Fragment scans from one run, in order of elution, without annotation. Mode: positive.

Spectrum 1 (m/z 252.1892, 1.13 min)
m/e	Abund
236.9587	22
235.9533	36
235.1578	90
234.9555	196
216.9457	60
207.1653	35
206.1161	23
198.9373	111
194.1421	171
193.1405	999
191.1256	93
180.9314	27
178.1136	65
177.1095	141
175.1273	65
165.1110	192
164.1017	516
163.0959	422
160.1032	33
159.1007	25
152.0926	24
151.0940	161
150.0869	130
149.0815	163
147.1006	23
137.0770	48
136.0742	101
135.1012	52

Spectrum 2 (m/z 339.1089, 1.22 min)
m/e	Abund
339.1049	117
322.0978	28
321.0957	228
298.1337	28
297.1340	60
294.9201	26
293.0719	23
281.0820	22
279.0855	35
270.0771	22
269.0750	119
263.0728	28
262.0804	97
261.0769	999
258.0705	23
252.0715	33
251.0625	73
249.0653	38
237.0452	32
233.0539	49
203.0762	34
185.0217	52
167.0071	41
149.0000	57

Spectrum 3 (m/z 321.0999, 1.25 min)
m/e	Abund
321.0967	125
303.0866	90
281.0974	46
275.0622	33
261.0813	94
260.0995	210
259.0964	999
237.0415	33
233.0572	32
203.0320	32
185.0226	64

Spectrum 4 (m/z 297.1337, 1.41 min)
m/e	Abund
297.1328	999
295.1104	27
280.1224	24
279.1216	135
263.0884	18
251.0624	38
245.0829	26
221.0872	132
219.1021	29
217.0791	18
203.0793	26
175.0484	62
147.0822	39
137.0308	20

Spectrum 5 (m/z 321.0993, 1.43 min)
m/e	Abund
321.0972	129
303.0871	55
279.0861	28
264.0709	25
263.0675	21
261.0767	81
260.1017	148
259.0977	999
237.0502	28
147.0894	23

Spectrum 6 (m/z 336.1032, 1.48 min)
m/e	Abund
321.0952	178
313.0717	43
311.0789	64
297.1312	108
295.0545	87
294.9183	41
293.0706	110
287.0799	49
281.0699	48
270.0738	79
269.0721	430
267.0734	53
263.0643	109
261.0747	999
258.0690	111
253.0728	52
252.0671	51
251.0616	303
250.0585	40
249.0633	221
248.0737	44
240.0576	49
236.0651	36
235.0612	40
234.0534	71
233.0532	311
228.0457	59
221.0822	68
219.0397	47
215.0421	62
209.0157	36
207.0350	50
203.0406	52
185.0193	124
167.0085	130
148.9981	147

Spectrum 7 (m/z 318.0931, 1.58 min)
m/e	Abund
311.0852	75
303.0933	86
301.1010	53
300.0818	50
299.0883	60
293.0728	154
281.0794	120
279.0584	49
278.0836	40
275.0620	86
269.0766	60
263.0617	173
260.0933	68
259.0984	999
251.0585	63
247.0699	63
245.0552	92
243.0548	45
231.0372	47
217.0508	64
215.0396	71
209.0190	48
205.0498	42
188.0743	45

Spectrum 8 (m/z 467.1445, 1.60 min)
m/e	Abund
327.0884	112
325.0591	86
321.0900	126
318.0868	270
311.0811	150
309.0793	125
307.0560	62
300.0770	100
299.0816	176
293.0715	349
291.0701	125
287.0851	77
283.0938	66
282.1023	182
281.0983	999
279.0590	120
278.0854	108
275.0616	247
269.0742	177
265.0808	126
264.0704	72
263.0640	435
257.0569	66
253.0792	87
251.0597	92
247.0656	86
245.0615	169
241.0796	72
237.0471	71
235.0687	125
233.0537	84
223.0694	97
221.0614	63
209.0232	63
205.0589	62
179.0397	111

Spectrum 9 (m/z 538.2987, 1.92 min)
m/e	Abund
521.2809	198
520.2832	430
373.2206	105
356.2084	185
355.2083	999
348.1605	89
338.1822	98
337.2003	104
330.2340	53
329.2287	232
320.1682	56
296.1717	64
281.1454	57
277.1080	47
276.1572	66
238.1463	62
237.1363	386
196.1447	46
195.1175	216
183.0956	107

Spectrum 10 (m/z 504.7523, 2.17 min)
m/e	Abund
489.3117	40
488.3087	270
487.3052	999
463.2141	25
446.2852	73
445.2823	170
444.8258	27
434.1644	37
418.2412	26
392.2299	78
347.1972	69
282.1107	62
281.1076	339
263.1000	88
249.1447	27
248.1348	164
240.1893	24
235.1547	46
223.1613	31
221.1382	24
220.1397	197
198.1648	71
181.1344	38
179.0455	35
136.0848	70

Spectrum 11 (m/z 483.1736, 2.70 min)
m/e	Abund
483.1769	258
481.2826	44
425.1646	46
424.1603	283
423.1559	999
406.1520	64
405.1451	246
400.1308	25
399.1192	49
377.1456	33
359.1421	74
322.0779	23
321.0892	107
287.0875	21
281.1387	23
277.1036	27
276.0943	47
275.0870	206

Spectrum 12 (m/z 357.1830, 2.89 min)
m/e	Abund
357.1801	999
308.9149	50
299.9033	107
297.8991	52
290.9012	95
272.8876	55
263.8875	74
254.8834	62
217.1648	97

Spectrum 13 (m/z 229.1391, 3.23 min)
m/e	Abund
229.1383	839
215.1175	145
214.1157	999
213.1076	352
199.0919	31
187.0901	26
186.1183	25
185.1155	106
170.0965	20
168.0872	21
159.0994	46
136.0718	20

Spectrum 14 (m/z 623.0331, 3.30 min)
m/e	Abund
623.0335	968
621.2172	63
559.0175	73
558.0157	471
541.0072	64
540.0026	999
477.9896	317
475.9927	317
457.9866	73
455.9912	262
415.9746	205
414.9717	65
413.9765	305
411.9839	66
393.9728	402
373.9679	120
352.9491	85
351.9652	143
349.9662	94
333.9472	155
331.9568	281
329.9575	89
311.9468	88
309.9618	79
292.9282	67
291.9463	128
290.9316	127
289.9467	177
287.9533	125
274.9347	111
269.9413	129
267.9441	82
247.9352	72
245.9429	151
227.9292	77
212.9225	75

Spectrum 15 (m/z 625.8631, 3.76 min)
m/e	Abund
624.0352	198
623.0348	828
622.0310	999
613.3764	89
612.3746	94
607.8560	51
558.0217	53
541.0085	74
540.3129	191
540.0010	185
522.3018	52
515.2764	55
496.2913	53
487.2821	58
477.9905	75
455.2458	51
450.2943	51
413.9776	55
404.7586	105
395.7390	56
393.9698	63
365.2001	65
331.9523	56
268.2067	69

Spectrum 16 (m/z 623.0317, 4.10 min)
m/e	Abund
623.0301	999
601.1553	121
559.0158	57
558.0186	257
541.0081	120
540.0081	807
494.0085	94
477.9925	351
475.9923	209
457.9875	63
455.9887	207
415.9757	153
413.9804	155
393.9740	331
373.9696	80
351.9700	93
349.9683	66
332.9438	82
331.9585	146
329.9617	150
311.9553	134
309.9571	79
291.9458	77
290.9347	102
289.9503	130
287.9528	91
274.9362	83
269.9457	112
267.9476	76
248.9851	68
247.9389	102
246.9309	90
245.9502	80
243.9435	77
229.9306	73
186.9710	63

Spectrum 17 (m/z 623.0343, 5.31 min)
m/e	Abund
623.0308	946
558.0153	300
541.0128	124
540.0023	999
477.9895	224
475.9854	243
457.9879	82
455.9849	265
415.9738	118
414.9634	92
413.9749	317
393.9702	298
391.9807	77
373.9664	124
353.9608	82
351.9614	243
349.9737	73
333.9577	91
331.9565	211
329.9610	125
311.9571	117
291.9434	118
290.9272	150
289.9454	185
287.9493	160
274.9305	296
270.9314	98
269.9451	168
267.9450	116
246.9226	87
245.9371	93
227.9323	90

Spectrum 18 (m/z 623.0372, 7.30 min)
m/e	Abund
623.0291	999
558.0199	440
540.9973	96
540.0087	776
477.9910	440
475.9952	364
455.9900	227
415.9712	166
413.9760	191
393.9734	396
373.9671	143
353.9480	102
351.9608	167
340.3610	176
331.9552	169
311.9562	109
311.3011	157
290.9295	118
289.9437	140
287.9499	180
274.9372	149
248.9263	122
245.9443	125
229.9277	174

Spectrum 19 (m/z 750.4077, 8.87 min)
m/e	Abund
746.8268	52
712.3885	133
711.3866	539
710.3874	488
709.3845	999
695.3474	50
694.3417	48
693.3477	105
631.4228	37

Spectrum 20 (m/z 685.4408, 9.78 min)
m/e	Abund
685.4326	999

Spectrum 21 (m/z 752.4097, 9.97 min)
m/e	Abund
750.4945	76
749.4943	32
726.1702	35
713.3878	40
712.3767	197
711.3763	427
710.3813	365
709.3765	999
695.3633	35
694.3499	35
693.3490	109
689.5753	34
685.4359	53

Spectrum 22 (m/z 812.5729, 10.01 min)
m/e	Abund
809.5463	52
745.6326	101
151.1425	151
150.1357	999

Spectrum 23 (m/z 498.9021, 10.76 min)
m/e	Abund
434.8875	100
366.9072	64
362.9277	67
298.9163	159
230.9336	214
227.9566	55
226.9568	999
162.9492	299
158.9708	460
144.9360	49

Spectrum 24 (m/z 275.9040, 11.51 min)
m/e	Abund
257.9653	30
253.9600	22
252.9655	292
239.9440	22
236.9551	70
235.9545	65
234.9566	999
218.9479	23
217.9452	32
216.9467	341
208.9337	44
200.9300	53
199.9338	40
198.9345	452
181.9309	23
180.9264	129

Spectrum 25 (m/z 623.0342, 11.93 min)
m/e	Abund
623.0344	999
559.0205	98
558.0208	363
541.0124	166
540.0066	918
478.9887	79
477.9897	460
475.9963	363
457.9859	87
455.9880	280
415.9751	173
413.9784	219
395.9637	81
393.9737	321
391.9817	123
373.9662	108
353.9588	105
351.9626	230
349.9671	77
333.9528	113
332.9480	71
331.9577	308
329.9616	137
311.9504	99
309.9540	109
291.9408	107
290.9323	154
289.9507	154
287.9525	95
274.9375	99
269.9427	178
267.9408	81
247.9340	71
246.9255	100
245.9467	85
227.9359	83

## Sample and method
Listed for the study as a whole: Streptomyces cattleya RLe1, Streptomyces mobaraensis RLe3, Streptomyces albospinus RLe7, Streptomyces lividans RLe9
MS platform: micrOTOF-Q II
Sample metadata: medium: solid medium; time: 96 hours
Dataset: Lychnophora ericoides Endophytes Coculture 02
